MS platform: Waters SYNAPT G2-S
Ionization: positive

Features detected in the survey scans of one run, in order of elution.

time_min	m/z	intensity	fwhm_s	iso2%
1.23	300.050	2.0e3	16	-
1.23	231.134	1.8e3	20	-
1.23	289.090	1.7e3	48	-
1.23	406.096	1.6e3	32	-
1.23	274.165	1.3e3	16	-
1.23	157.073	1.3e3	25	-
1.23	345.080	9.6e2	23	-
1.23	199.084	8.4e2	23	-
1.31	326.087	2.5e3	23	-
1.31	136.932	2.2e3	41	-
1.31	196.059	1.9e3	23	-
1.31	253.075	1.5e3	33	-
1.31	260.059	1.5e3	20	-
1.31	164.931	6.9e2	20	-
1.37	199.059	2.8e3	28	-
1.37	365.046	2.4e3	16	-
1.37	234.085	2.2e3	16	-
1.37	104.071	2.2e3	12	-
1.37	167.032	2.1e3	28	-
1.37	185.043	2.1e3	28	-
1.37	359.036	1.6e3	16	-
1.37	256.117	1.6e3	20	-
1.37	237.086	1.4e3	23	-
1.37	185.092	1.4e3	16	-
1.43	311.073	3.9e3	15	-
1.43	187.058	2.4e3	20	-
1.43	244.062	2.2e3	20	-
1.43	255.095	2.0e3	12	-
1.43	108.045	2.0e3	20	-
1.43	195.077	1.9e3	23	-
1.43	237.019	1.1e3	15	-
1.43	283.080	7.6e2	16	-
1.43	173.962	5.5e2	36	-
1.51	159.065	2.9e3	25	-
1.51	212.103	2.3e3	16	-
1.51	205.053	2.0e3	15	-
1.51	186.056	1.2e3	20	-
1.51	265.058	7.5e2	16	-
1.56	152.108	3.4e3	17	-
1.56	279.095	3.2e3	17	-
1.56	215.103	1.5e3	20	-
1.56	113.964	1.1e3	32	-
1.56	139.989	4.0e2	20	-
1.64	413.265	6.7e2	32	-
1.70	209.092	3.5e3	24	-
1.70	264.087	3.4e3	21	-
1.70	164.071	3.1e3	46	-
1.70	292.084	2.5e3	20	-
1.70	171.088	2.3e3	17	-
1.78	224.092	3.3e3	41	-
1.78	291.096	3.1e3	16	-
1.78	124.076	3.0e3	33	-
1.78	150.056	3.0e3	24	-
1.78	256.079	2.6e3	16	-
1.78	126.056	2.6e3	16	-
1.78	204.066	2.4e3	12	-
1.78	303.071	2.1e3	17	-
1.78	180.103	2.0e3	50	-
1.84	183.078	3.4e3	26	-
1.84	182.118	2.7e3	24	-
1.84	222.113	2.5e3	34	-
1.84	253.068	2.3e3	29	-
1.84	222.077	2.3e3	41	-
1.84	292.166	2.0e3	25	-
1.84	151.087	2.0e3	25	-
1.84	234.076	1.8e3	33	-
1.84	288.088	1.4e3	29	-
1.90	227.140	3.8e3	21	-
1.90	213.124	3.5e3	29	-
1.90	227.090	2.8e3	24	-
1.90	156.078	2.7e3	38	-
1.90	299.109	2.5e3	38	-
1.90	330.167	2.2e3	16	-
1.90	206.118	2.1e3	16	-
1.90	168.103	1.6e3	42	-
1.98	273.059	3.5e3	29	-
1.98	197.092	3.4e3	33	-
1.98	215.090	3.4e3	29	-
1.98	187.109	3.0e3	74	-
1.98	218.082	2.7e3	24	-
1.98	194.081	2.6e3	34	-
1.98	145.064	2.3e3	29	-
1.98	280.118	1.8e3	21	-
1.98	326.088	1.7e3	32	-
1.98	162.022	1.4e3	53	-
1.98	297.092	1.4e3	34	-
2.05	236.092	3.8e3	33	-
2.05	261.124	3.7e3	34	-
2.05	178.087	3.2e3	29	-
2.05	236.128	2.7e3	24	-
2.05	322.133	2.6e3	36	-
2.05	304.122	2.2e3	29	-
2.05	246.114	1.3e3	42	-
2.13	181.086	3.5e3	36	-
2.13	122.026	2.9e3	41	-
2.13	429.173	2.8e3	13	-
2.13	407.094	2.8e3	13	-
2.13	133.065	2.5e3	66	-
2.13	383.095	2.3e3	33	-
2.13	306.137	2.2e3	41	-
2.13	204.102	1.6e3	34	-
2.19	175.112	2.2e3	74	-
2.19	251.090	1.7e3	58	-
2.27	202.087	3.5e3	26	-
2.27	259.099	3.3e3	25	-
2.27	276.125	2.9e3	21	-
2.33	290.105	1.6e3	33	-
2.39	344.115	3.4e3	51	-
2.39	353.157	3.1e3	41	-
2.39	315.136	2.8e3	38	-
2.39	189.128	2.3e3	21	-
2.39	328.119	2.0e3	41	-
2.39	179.107	1.8e3	58	-
2.47	385.111	3.5e3	29	-
2.47	353.083	3.3e3	20	-
2.47	276.084	3.0e3	50	-
2.47	355.100	2.9e3	50	-
2.47	335.157	2.8e3	34	-
2.47	351.141	2.1e3	37	-
2.47	297.131	1.7e3	42	-
2.47	244.098	1.7e3	29	-
2.47	354.135	1.6e3	25	-
2.47	282.133	1.5e3	46	-
2.47	426.145	1.1e3	20	-
2.53	285.131	2.6e3	42	-
2.53	291.121	2.5e3	22	-
2.53	453.171	2.4e3	25	-
2.53	253.106	2.4e3	29	-
2.53	479.152	2.3e3	29	-
2.53	161.061	2.1e3	62	-
2.53	279.084	1.9e3	17	-
2.53	123.117	1.7e3	74	-
2.53	109.102	1.5e3	58	-
2.61	247.094	3.8e3	17	-
2.61	429.172	3.1e3	25	-
2.61	131.086	2.7e3	83	-
2.61	121.102	2.4e3	58	-
2.61	231.103	2.2e3	20	-
2.61	290.140	1.9e3	45	-
2.61	148.077	1.9e3	34	-
2.61	368.113	1.2e3	42	-
2.67	139.076	2.8e3	53	-
2.67	531.202	2.7e3	32	-
2.67	195.100	1.9e3	20	-
2.67	201.164	1.5e3	49	-
2.67	237.111	1.2e3	37	-
2.67	393.114	9.0e2	20	-
2.75	359.130	3.2e3	34	-
2.75	207.138	3.1e3	20	-
2.75	265.154	1.5e3	25	-
2.75	447.125	1.3e3	45	-
2.75	223.132	1.2e3	32	-
2.81	163.112	1.5e3	74	-
2.87	135.081	3.8e3	63	-
2.87	419.094	2.6e3	34	-
2.87	413.081	1.7e3	34	-
2.87	279.092	1.4e3	54	-
2.87	219.174	1.1e3	81	-
2.87	161.133	1.1e3	69	-
2.95	238.106	1.6e3	42	-
3.01	161.096	3.3e3	17	-
3.01	264.121	2.6e3	29	-
3.01	235.096	2.3e3	22	-
3.01	299.146	1.1e3	29	-
3.01	431.130	9.6e2	41	-
3.09	421.147	3.9e3	54	-
3.09	399.165	3.8e3	32	-
3.09	405.114	3.2e3	25	-
3.09	203.070	2.8e3	29	-
3.09	348.147	2.6e3	17	-
3.09	467.153	2.6e3	40	-
3.09	253.142	2.5e3	24	-
3.09	235.133	2.3e3	22	-
3.09	251.164	1.6e3	20	-
3.09	169.122	1.3e3	49	-
3.09	217.123	1.3e3	57	-
3.09	143.086	9.9e2	53	-
3.15	332.152	3.8e3	54	-
3.15	370.128	3.0e3	20	-
3.15	265.143	2.0e3	29	-
3.15	411.163	1.8e3	17	-
3.15	313.115	1.8e3	20	-
3.15	252.123	1.7e3	33	-
3.15	243.121	1.5e3	24	-
3.15	357.188	1.2e3	40	-
3.15	119.050	1.0e3	45	-
3.15	219.102	1.0e3	69	-
3.23	107.050	3.6e3	20	-
3.23	159.117	2.7e3	15	-
3.23	297.091	2.3e3	37	-
3.23	547.198	2.1e3	42	-
3.23	219.138	1.8e3	15	-
3.23	173.097	1.4e3	25	-
3.23	275.162	1.3e3	37	-
3.23	203.143	1.0e3	37	-
3.29	323.158	3.9e3	29	-
3.29	132.081	2.6e3	25	-
3.29	279.121	2.1e3	25	-
3.29	293.101	2.0e3	28	-
3.29	261.110	1.3e3	40	-
